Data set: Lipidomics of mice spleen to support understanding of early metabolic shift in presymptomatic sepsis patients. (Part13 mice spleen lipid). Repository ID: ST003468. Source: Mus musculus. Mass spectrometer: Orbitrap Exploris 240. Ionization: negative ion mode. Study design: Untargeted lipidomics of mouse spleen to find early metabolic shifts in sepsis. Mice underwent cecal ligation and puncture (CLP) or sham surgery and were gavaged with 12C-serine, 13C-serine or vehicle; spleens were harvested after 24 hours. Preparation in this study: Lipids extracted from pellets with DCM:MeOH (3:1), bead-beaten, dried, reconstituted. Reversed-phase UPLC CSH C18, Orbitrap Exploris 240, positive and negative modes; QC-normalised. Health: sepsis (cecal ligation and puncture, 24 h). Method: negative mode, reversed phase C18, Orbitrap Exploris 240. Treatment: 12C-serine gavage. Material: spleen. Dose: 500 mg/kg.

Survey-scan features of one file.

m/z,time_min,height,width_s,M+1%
598.854,21.07,2.0e5,8,-
526.867,21.07,1.1e5,5,-
420.841,21.08,1.3e5,15,-
560.886,21.08,1.3e5,13,-
928.771,21.08,1.0e5,8,-
390.892,21.08,1.0e5,7,-
310.931,21.10,3.8e5,17,-
712.837,21.10,1.3e5,13,-
200.859,21.13,1.0e5,3,-
644.850,21.15,1.7e5,15,-
492.898,21.15,1.2e5,17,-
576.863,21.16,1.8e5,20,14
424.911,21.17,1.4e5,17,-
508.876,21.20,1.9e5,26,-
356.924,21.20,1.0e5,25,-
272.959,21.22,1.2e5,23,-
706.821,21.24,1.0e5,18,-
554.869,21.25,1.1e5,18,-
290.934,21.34,1.0e5,18,-
239.949,21.44,5.3e5,4,7
225.897,21.44,5.2e5,12,-
469.781,21.44,4.9e5,3,-
660.709,21.44,4.7e5,3,-
352.853,21.44,4.7e5,3,-
205.988,21.44,2.1e5,3,-
227.894,21.44,1.9e5,5,-
482.811,21.44,1.4e5,5,-
500.785,21.44,1.3e5,3,-
304.870,21.44,1.3e5,3,-
361.889,21.44,1.1e5,10,-
225.897,21.71,7.0e5,3,-
239.949,21.71,5.0e5,3,-
227.894,21.71,2.4e5,3,-
352.854,21.71,2.1e5,3,-
205.988,21.71,1.9e5,3,-
241.946,21.71,1.8e5,3,-
205.988,21.85,4.7e5,3,-
227.894,21.85,3.8e5,3,-
231.932,21.85,3.3e5,3,-
241.946,21.85,2.8e5,3,-
304.870,21.85,1.7e5,3,-
482.811,21.85,1.2e5,3,-
204.980,21.85,1.1e5,3,-
